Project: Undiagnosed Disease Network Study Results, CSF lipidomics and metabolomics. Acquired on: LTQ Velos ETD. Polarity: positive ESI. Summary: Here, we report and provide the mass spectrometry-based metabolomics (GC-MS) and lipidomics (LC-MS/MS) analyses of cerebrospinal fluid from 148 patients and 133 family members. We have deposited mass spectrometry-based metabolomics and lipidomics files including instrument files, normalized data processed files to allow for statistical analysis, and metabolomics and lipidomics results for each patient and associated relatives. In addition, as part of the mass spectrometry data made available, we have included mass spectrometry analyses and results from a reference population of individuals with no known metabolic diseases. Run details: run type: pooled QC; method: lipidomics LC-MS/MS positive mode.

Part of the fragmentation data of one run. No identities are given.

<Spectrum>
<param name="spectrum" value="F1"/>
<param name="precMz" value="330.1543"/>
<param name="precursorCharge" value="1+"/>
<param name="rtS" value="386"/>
<mz_array>145.0812 186.0450 268.2715 269.2280 270.2261 294.1597 311.3196 312.1859 313.2555</mz_array>
<intensity_array>4.7 17.8 100.0 25.8 21.8 7.3 6.4 9.7 6.7</intensity_array>
</Spectrum>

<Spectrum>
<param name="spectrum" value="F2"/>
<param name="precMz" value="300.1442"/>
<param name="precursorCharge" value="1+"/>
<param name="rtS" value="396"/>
<mz_array>164.0397 232.0853 246.3013 257.0948 264.2948 265.2734 281.3528 282.2348 283.2203</mz_array>
<intensity_array>4.7 4.8 6.7 5.1 36.5 4.3 9.8 100.0 40.7</intensity_array>
</Spectrum>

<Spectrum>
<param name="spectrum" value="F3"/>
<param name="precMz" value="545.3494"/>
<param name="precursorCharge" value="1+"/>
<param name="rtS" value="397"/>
<mz_array>181.0268 184.0733 185.0769 217.0045 245.0331 307.0345 345.1382 371.1614 419.1729 419.2528</mz_array>
<intensity_array>8.8 100.0 21.4 5.2 5.1 17.2 6.7 5.7 4.2 4.6</intensity_array>
</Spectrum>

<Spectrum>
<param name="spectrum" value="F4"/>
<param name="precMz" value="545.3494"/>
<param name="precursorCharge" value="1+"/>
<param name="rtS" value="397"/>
<mz_array>184.1280 185.0527 245.0543 307.0075 345.2180 357.2567 371.1542 412.8831 419.2889 429.1573 460.2650 465.2001 473.5739 485.0663 486.3186 487.2446 489.0853 501.5071 509.1930 510.2837 512.1331 513.4053 523.3381 526.4207 527.3618 528.4164</mz_array>
<intensity_array>73.5 14.4 8.0 52.7 6.9 4.5 4.8 6.0 32.8 7.3 4.0 6.1 24.2 30.6 27.9 32.9 16.3 5.9 19.7 7.1 4.8 4.3 4.5 19.4 100.0 28.6</intensity_array>
</Spectrum>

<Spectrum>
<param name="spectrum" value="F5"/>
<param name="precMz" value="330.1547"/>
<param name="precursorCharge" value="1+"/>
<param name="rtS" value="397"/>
<mz_array>145.1045 186.0582 187.1119 188.1152 227.1425 258.0977 269.1903 270.1935 330.1555</mz_array>
<intensity_array>8.1 12.4 10.7 5.3 0.5 1.4 2.1 2.0 100.0</intensity_array>
</Spectrum>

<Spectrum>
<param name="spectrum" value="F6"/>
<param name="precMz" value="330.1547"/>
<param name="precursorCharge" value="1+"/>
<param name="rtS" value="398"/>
<mz_array>186.0814 187.1026 188.1052 227.1440 269.0364 270.1225</mz_array>
<intensity_array>4.6 100.0 39.4 4.4 47.5 40.5</intensity_array>
</Spectrum>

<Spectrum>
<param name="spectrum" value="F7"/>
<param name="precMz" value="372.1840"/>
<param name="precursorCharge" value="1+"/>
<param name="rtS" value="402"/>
<mz_array>186.1245 255.1863 312.2569 336.2885 354.3003 355.2727</mz_array>
<intensity_array>5.4 5.4 5.4 16.6 100.0 10.0</intensity_array>
</Spectrum>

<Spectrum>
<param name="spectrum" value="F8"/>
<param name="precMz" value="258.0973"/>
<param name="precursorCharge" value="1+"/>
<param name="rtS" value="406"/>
<mz_array>61.9154 119.0829 131.1701 145.0356 177.1897 183.1965 186.1338 187.2215 195.2389 197.9047 199.0967 200.0382 201.2056 204.2096 210.2187 214.1895 216.2484 216.9924 219.1697 220.1620 223.1924 229.2874 235.0078 240.2990 241.2158</mz_array>
<intensity_array>6.1 6.9 6.7 4.0 18.8 10.2 14.4 38.1 5.6 55.1 13.6 9.3 36.4 9.3 5.3 11.2 7.9 16.7 5.8 6.3 28.4 13.0 6.2 100.0 42.9</intensity_array>
</Spectrum>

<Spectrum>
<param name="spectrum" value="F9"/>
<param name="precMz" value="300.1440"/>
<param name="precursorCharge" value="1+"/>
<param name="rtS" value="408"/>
<mz_array>126.1048 154.0267 191.1062 211.1106 226.2427 240.1544 241.1036 243.2508 254.1650 258.2271 264.2914 265.2779 271.1834 272.2987 276.9208 281.3129 282.2325 283.2588</mz_array>
<intensity_array>4.6 4.2 4.3 6.2 20.4 12.5 4.8 6.9 5.3 12.4 19.3 12.8 6.6 10.2 6.0 6.6 100.0 59.3</intensity_array>
</Spectrum>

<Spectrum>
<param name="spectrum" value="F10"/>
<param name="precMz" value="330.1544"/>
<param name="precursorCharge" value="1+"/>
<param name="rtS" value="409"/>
<mz_array>102.1312 130.0767 145.1779 171.1430 186.0565 187.1418 188.1313 199.1802 215.0069 217.1815 228.2172 229.2784 237.2812 241.2822 254.1558 257.8912 264.2609 268.2798 269.2800 270.2623 271.0183 272.3398 273.2450 274.2029 294.3246 295.1031 311.3557 312.3378 313.2925 330.1560</mz_array>
<intensity_array>9.6 3.6 6.9 3.4 31.6 2.7 2.6 2.4 2.7 2.3 3.6 5.8 2.1 9.9 2.7 5.4 2.2 24.8 14.7 31.2 2.8 2.5 4.9 3.7 6.9 2.8 18.4 51.5 8.4 100.0</intensity_array>
</Spectrum>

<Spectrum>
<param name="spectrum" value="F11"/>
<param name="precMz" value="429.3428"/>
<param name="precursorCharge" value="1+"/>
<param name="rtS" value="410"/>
<mz_array>143.0814 144.0655 146.0924 163.1169 191.1121 341.0173 371.1626 371.2143</mz_array>
<intensity_array>8.0 16.0 12.3 5.3 7.8 9.4 100.0 4.2</intensity_array>
</Spectrum>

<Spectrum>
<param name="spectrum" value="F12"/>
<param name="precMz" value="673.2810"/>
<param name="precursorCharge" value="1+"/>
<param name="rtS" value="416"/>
<mz_array>198.9922 331.0859 387.1485 505.0943 561.1560 617.2192 673.2809</mz_array>
<intensity_array>6.6 16.6 20.2 22.3 100.0 68.5 13.8</intensity_array>
</Spectrum>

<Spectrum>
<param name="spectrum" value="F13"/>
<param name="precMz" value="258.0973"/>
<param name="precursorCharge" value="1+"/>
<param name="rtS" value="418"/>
<mz_array>71.9312 103.0884 104.1263 105.0813 109.1084 116.1271 123.9576 141.0943 148.1803 171.1851 172.0914 173.0925 175.1017 177.2136 178.9561 186.0733 188.0693 198.0999 199.1408 200.0802 201.1585 213.1529 216.2093 217.0132 225.0886 230.1450 240.1971 241.1184</mz_array>
<intensity_array>7.4 5.2 8.0 5.2 8.8 4.9 4.5 5.2 8.8 7.1 4.4 4.1 8.1 4.4 8.0 19.1 7.8 15.5 5.8 17.4 30.3 4.9 5.5 10.5 4.4 7.6 100.0 66.4</intensity_array>
</Spectrum>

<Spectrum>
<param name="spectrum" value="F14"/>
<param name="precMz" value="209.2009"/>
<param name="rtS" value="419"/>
<mz_array>149.0069 153.1468 167.0711 191.0117 192.2044</mz_array>
<intensity_array>68.8 5.4 36.1 100.0 27.0</intensity_array>
</Spectrum>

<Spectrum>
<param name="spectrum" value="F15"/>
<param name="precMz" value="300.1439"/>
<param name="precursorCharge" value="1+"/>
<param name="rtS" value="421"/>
<mz_array>73.9950 92.0841 111.0112 127.0442 135.0488 153.1369 164.1106 172.1900 180.0830 181.0030 187.1506 190.1903 199.1228 211.1273 213.0912 228.2376 240.1138 241.0895 241.8738 244.9476 254.2832 255.0491 259.0618 270.8935 280.2475 282.1288 283.1898</mz_array>
<intensity_array>4.9 4.5 4.5 6.3 5.3 4.9 7.1 4.6 6.2 8.9 6.1 7.7 23.6 25.3 9.2 88.4 51.0 16.7 24.8 4.3 16.6 6.3 7.8 16.1 6.2 100.0 77.8</intensity_array>
</Spectrum>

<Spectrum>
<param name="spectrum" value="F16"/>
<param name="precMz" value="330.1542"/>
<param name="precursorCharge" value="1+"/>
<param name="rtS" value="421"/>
<mz_array>130.1109 133.1386 137.0564 148.1051 171.1024 186.0695 187.1126 188.1943 199.0030 207.1074 215.1523 217.1021 229.1894 238.1407 241.2632 256.3157 258.1655 262.0546 267.1456 268.3385 270.1740 270.9857 272.1982 273.2418 274.1439 277.2126 281.1925 284.2173 286.2168 288.1185 294.1146 295.2269 298.2418 311.2494 312.1721 313.2836</mz_array>
<intensity_array>10.9 9.0 7.8 9.2 5.5 100.0 11.9 7.7 7.2 18.2 4.9 8.9 17.6 13.3 4.3 7.3 22.6 6.1 8.5 75.2 77.1 13.8 8.1 5.2 11.1 5.1 22.1 4.6 6.8 10.4 31.3 8.8 9.5 26.2 49.3 47.9</intensity_array>
</Spectrum>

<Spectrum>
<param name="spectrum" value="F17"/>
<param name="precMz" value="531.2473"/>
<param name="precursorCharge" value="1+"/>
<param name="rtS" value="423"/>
<mz_array>165.0311 195.0417 321.0499 405.2399</mz_array>
<intensity_array>7.3 100.0 69.9 79.2</intensity_array>
</Spectrum>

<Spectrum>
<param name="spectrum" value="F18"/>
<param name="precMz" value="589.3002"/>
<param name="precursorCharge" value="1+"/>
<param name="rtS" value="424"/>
<mz_array>321.1216 323.1409 360.7734 375.3155 401.0968 403.2744 459.1682 468.4606 469.4023 473.3846 482.0695 486.4837 491.4950 503.0690 513.4727 526.3724 528.3260 529.1860 530.3234 531.2789 532.3600 533.1886 542.0976 545.3849 546.2375 547.3194 551.1704 553.2328 554.6281 557.7123 565.6816 569.3880 570.4511 571.3239 572.3115 581.2255</mz_array>
<intensity_array>12.0 11.4 12.0 11.5 10.4 13.1 14.0 12.3 38.1 13.9 26.3 17.2 13.9 12.1 20.2 14.8 12.4 76.0 41.8 82.6 12.9 23.3 14.2 26.9 14.6 10.7 14.6 86.8 16.3 13.3 13.0 10.7 51.2 100.0 39.1 13.7</intensity_array>
</Spectrum>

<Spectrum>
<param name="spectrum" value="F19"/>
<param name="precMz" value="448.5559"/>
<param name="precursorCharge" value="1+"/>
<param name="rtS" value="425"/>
<mz_array>101.0707 129.0659 130.0498 131.0561 148.0827 191.0893 192.0951 209.1219</mz_array>
<intensity_array>6.6 54.5 14.1 100.0 50.2 4.8 8.8 4.1</intensity_array>
</Spectrum>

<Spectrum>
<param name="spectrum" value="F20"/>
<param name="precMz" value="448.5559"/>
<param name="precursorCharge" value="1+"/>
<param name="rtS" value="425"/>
<mz_array>99.1247 129.0482 131.0290 132.0340 141.1576 148.0764 191.0398 192.0945 209.1247 210.1042 289.0697 290.1384 301.7479 308.2472 402.3955 429.3727</mz_array>
<intensity_array>5.0 83.1 100.0 6.6 13.6 24.9 5.7 7.7 21.1 20.8 13.2 20.3 4.5 4.9 10.3 11.8</intensity_array>
</Spectrum>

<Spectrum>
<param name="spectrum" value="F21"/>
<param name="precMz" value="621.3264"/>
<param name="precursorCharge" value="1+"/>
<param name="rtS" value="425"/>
<mz_array>127.0154 184.0736 227.0681 281.2477 311.2580 437.2662</mz_array>
<intensity_array>16.0 8.4 28.7 6.2 29.6 100.0</intensity_array>
</Spectrum>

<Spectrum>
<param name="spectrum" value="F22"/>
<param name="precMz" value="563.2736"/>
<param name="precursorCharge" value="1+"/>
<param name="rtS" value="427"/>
<mz_array>127.0154 197.0574 227.0680 281.2474 311.2581 353.0757 437.2662</mz_array>
<intensity_array>84.0 10.8 100.0 22.6 71.5 4.2 89.8</intensity_array>
</Spectrum>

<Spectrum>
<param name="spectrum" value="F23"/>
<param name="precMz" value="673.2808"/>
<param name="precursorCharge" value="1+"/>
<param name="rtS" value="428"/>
<mz_array>198.9921 331.0861 387.1486 505.0943 561.1562 617.2195 673.2883</mz_array>
<intensity_array>6.5 16.5 19.6 22.6 100.0 69.7 17.0</intensity_array>
</Spectrum>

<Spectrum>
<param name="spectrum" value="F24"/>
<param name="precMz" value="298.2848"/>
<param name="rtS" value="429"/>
<mz_array>97.1219 242.1998 243.1931 245.1702 252.3163 262.1878 263.2116 280.2117 281.1989</mz_array>
<intensity_array>4.1 100.0 4.9 7.7 4.7 8.2 26.0 48.3 70.9</intensity_array>
</Spectrum>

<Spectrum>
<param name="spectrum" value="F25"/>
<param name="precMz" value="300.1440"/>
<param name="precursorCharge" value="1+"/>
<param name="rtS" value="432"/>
<mz_array>137.9216 142.0402 154.0717 167.9662 170.2160 170.9687 186.1286 194.0861 212.1750 214.0865 214.8546 218.1908 226.2520 228.2478 239.1928 242.1179 243.2885 244.1817 254.2559 261.9354 264.1186 265.0967 272.0238 273.0505 281.2919 282.2768 283.2721 290.7964</mz_array>
<intensity_array>12.9 7.8 8.8 6.9 7.3 7.2 7.8 21.4 8.9 5.4 5.9 8.7 13.1 14.7 12.5 7.3 38.7 9.2 18.7 6.8 25.0 17.0 13.2 4.9 7.6 100.0 97.0 8.5</intensity_array>
</Spectrum>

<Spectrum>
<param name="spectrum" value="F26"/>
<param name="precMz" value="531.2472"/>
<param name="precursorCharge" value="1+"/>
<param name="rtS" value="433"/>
<mz_array>165.0311 195.0417 321.0499 405.2399</mz_array>
<intensity_array>7.0 100.0 71.4 81.2</intensity_array>
</Spectrum>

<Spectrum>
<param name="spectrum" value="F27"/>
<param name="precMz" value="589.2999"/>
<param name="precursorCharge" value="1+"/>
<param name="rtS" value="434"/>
<mz_array>158.9499 195.0420 227.8391 267.1634 268.1663 285.1747 289.1550 321.0498 405.2398 553.6868 578.3453</mz_array>
<intensity_array>4.0 31.3 4.5 28.6 4.2 7.9 5.9 81.7 100.0 4.4 4.2</intensity_array>
</Spectrum>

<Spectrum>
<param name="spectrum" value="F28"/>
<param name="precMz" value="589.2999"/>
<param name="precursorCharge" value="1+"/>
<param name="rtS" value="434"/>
<mz_array>529.3023 531.1823 571.3329</mz_array>
<intensity_array>4.0 100.0 6.8</intensity_array>
</Spectrum>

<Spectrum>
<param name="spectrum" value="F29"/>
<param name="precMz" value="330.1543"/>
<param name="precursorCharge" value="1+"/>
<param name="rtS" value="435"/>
<mz_array>73.0732 101.0533 120.1166 133.1258 134.0578 145.1747 148.1103 149.0248 171.0579 185.9852 202.1865 207.0988 213.1023 219.1159 229.2422 237.1661 243.1277 245.0725 255.2450 256.2259 258.1137 268.2617 269.2706 270.2575 271.1494 272.1318 272.9825 274.0666 288.2722 289.0715 294.1959 295.1066 307.0759 311.2693 312.2164 313.2549</mz_array>
<intensity_array>10.4 4.9 19.8 30.4 5.4 25.6 5.0 5.3 4.3 73.0 5.4 14.2 7.3 4.3 4.5 5.1 4.0 7.0 21.0 13.8 20.4 28.1 27.3 100.0 31.8 8.2 6.2 20.4 7.1 45.8 7.8 6.3 4.5 48.8 73.0 26.4</intensity_array>
</Spectrum>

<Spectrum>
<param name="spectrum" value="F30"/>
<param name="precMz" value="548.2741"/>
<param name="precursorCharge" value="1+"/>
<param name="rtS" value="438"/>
<mz_array>95.0853 119.0822 121.1012 123.1169 137.9057 159.8819 237.2210 251.7228 262.0614 276.1948 320.1881 321.0509 350.0325 444.1370 464.6741 480.0302 531.0817 548.2708</mz_array>
<intensity_array>72.8 51.2 70.5 62.6 41.8 45.2 87.8 51.6 47.9 75.4 100.0 77.1 46.5 41.2 57.1 49.0 53.2 65.9</intensity_array>
</Spectrum>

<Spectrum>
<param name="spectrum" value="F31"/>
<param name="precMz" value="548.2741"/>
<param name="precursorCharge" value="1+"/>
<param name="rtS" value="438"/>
<mz_array>503.4361 530.4891 531.2419</mz_array>
<intensity_array>4.4 16.4 100.0</intensity_array>
</Spectrum>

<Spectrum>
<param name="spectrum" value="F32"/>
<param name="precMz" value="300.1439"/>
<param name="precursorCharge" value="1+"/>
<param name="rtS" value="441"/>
<mz_array>69.9673 90.1231 156.0805 179.9881 254.2738 254.9026 258.0938 268.1498 282.1563 283.2117 290.1201</mz_array>
<intensity_array>7.3 8.4 7.7 16.4 100.0 4.2 9.3 13.9 22.5 30.7 4.9</intensity_array>
</Spectrum>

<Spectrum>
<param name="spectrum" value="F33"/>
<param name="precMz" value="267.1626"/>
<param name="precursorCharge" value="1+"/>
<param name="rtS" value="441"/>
<mz_array>81.0916 95.1193 109.1410 123.1581 129.1444 137.0186 155.0657 165.1555 176.2270 177.1586 197.1865 207.1482 211.0799 225.1025 231.1306 239.1017 249.1862 249.9677</mz_array>
<intensity_array>6.3 12.2 10.1 11.8 8.0 9.7 8.9 11.2 14.2 12.3 11.1 15.0 12.3 22.3 18.4 9.9 100.0 5.1</intensity_array>
</Spectrum>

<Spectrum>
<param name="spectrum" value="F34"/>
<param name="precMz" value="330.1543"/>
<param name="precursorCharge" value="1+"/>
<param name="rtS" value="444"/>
<mz_array>83.1163 118.0777 145.0763 146.0120 186.1045 187.1116 207.1342 211.2638 214.0654 215.2377 220.1695 229.0862 234.0861 237.2798 248.2783 258.0553 269.2429 270.2191 271.2391 272.2430 274.0860 286.1404 287.2475 289.0387 294.9083 298.1686 311.2384 312.2217 313.1905 330.1547</mz_array>
<intensity_array>1.6 2.2 7.2 1.4 26.9 1.9 4.2 2.3 1.4 1.8 1.4 2.3 1.7 1.4 2.1 7.4 8.2 32.4 19.2 4.3 3.2 2.3 3.9 7.0 1.6 3.1 6.6 15.6 7.9 100.0</intensity_array>
</Spectrum>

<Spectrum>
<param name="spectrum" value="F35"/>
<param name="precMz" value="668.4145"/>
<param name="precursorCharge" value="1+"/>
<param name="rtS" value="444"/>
<mz_array>127.0154 128.0217 189.0314 212.2478 227.0678 228.0742 242.2584 245.0935 246.1001 368.2662 402.2151 542.4071</mz_array>
<intensity_array>16.1 11.1 5.2 24.1 4.8 31.9 92.5 14.1 11.9 100.0 27.9 90.4</intensity_array>
</Spectrum>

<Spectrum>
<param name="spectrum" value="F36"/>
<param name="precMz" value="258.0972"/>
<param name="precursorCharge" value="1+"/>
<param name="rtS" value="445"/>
<mz_array>90.0977 95.1292 98.1122 109.1350 118.9965 129.0944 136.1140 159.0278 172.1275 172.8721 183.1970 186.1736 195.0073 198.1029 199.0633 210.1609 211.1283 216.1253 217.0261 220.2390 222.1297 226.2658 239.0719 240.1357 241.1925</mz_array>
<intensity_array>15.4 7.5 7.0 31.9 7.7 15.7 4.5 19.7 7.9 7.5 28.2 11.2 9.4 20.9 54.1 7.1 10.1 5.9 22.7 12.3 9.4 12.0 5.5 100.0 83.0</intensity_array>
</Spectrum>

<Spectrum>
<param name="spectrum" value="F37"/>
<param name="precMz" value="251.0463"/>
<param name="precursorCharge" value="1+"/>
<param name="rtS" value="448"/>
<mz_array>81.0773 117.1019 121.0273 123.1551 125.0827 135.1777 151.1170 163.1092 170.1940 175.1524 180.1681 191.0421 192.1734 195.0381 205.1895 209.0540 215.1448 223.2176 228.7620 233.2118 251.0503</mz_array>
<intensity_array>6.5 6.2 7.2 18.9 8.4 12.5 9.5 5.1 5.2 21.3 13.0 30.2 5.7 8.9 14.4 15.8 13.4 12.1 7.0 100.0 9.9</intensity_array>
</Spectrum>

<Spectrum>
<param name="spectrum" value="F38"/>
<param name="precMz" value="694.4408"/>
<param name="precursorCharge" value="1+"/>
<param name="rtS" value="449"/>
<mz_array>184.1055 371.2828 466.3257 467.0570 576.0496 578.1349 609.3800 618.2002 633.9370 634.5998 635.3452 636.3701 637.3503 650.2128 651.4016 656.6154 658.4083 659.2996 662.5032 674.2831 675.4672 676.6105 677.4624</mz_array>
<intensity_array>6.8 4.2 4.1 15.5 5.5 6.9 4.3 4.3 11.4 11.1 12.2 100.0 27.8 4.7 13.5 4.5 19.6 4.6 4.2 4.2 7.4 27.6 17.8</intensity_array>
</Spectrum>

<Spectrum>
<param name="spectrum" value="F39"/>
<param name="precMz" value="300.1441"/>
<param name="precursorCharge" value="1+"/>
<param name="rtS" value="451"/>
<mz_array>168.1563 240.2476 254.2074 267.1743 268.2804 281.1974 282.2931 283.1027 283.9303</mz_array>
<intensity_array>6.0 12.7 100.0 4.6 8.6 10.5 26.5 39.4 6.7</intensity_array>
</Spectrum>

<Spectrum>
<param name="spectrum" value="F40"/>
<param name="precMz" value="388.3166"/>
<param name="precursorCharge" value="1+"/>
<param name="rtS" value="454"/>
<mz_array>94.0205 95.0859 133.0857 157.9551 157.9758 160.0279 269.2450 329.1749 332.1319</mz_array>
<intensity_array>13.7 13.4 100.0 13.4 12.7 22.2 18.9 44.2 33.3</intensity_array>
</Spectrum>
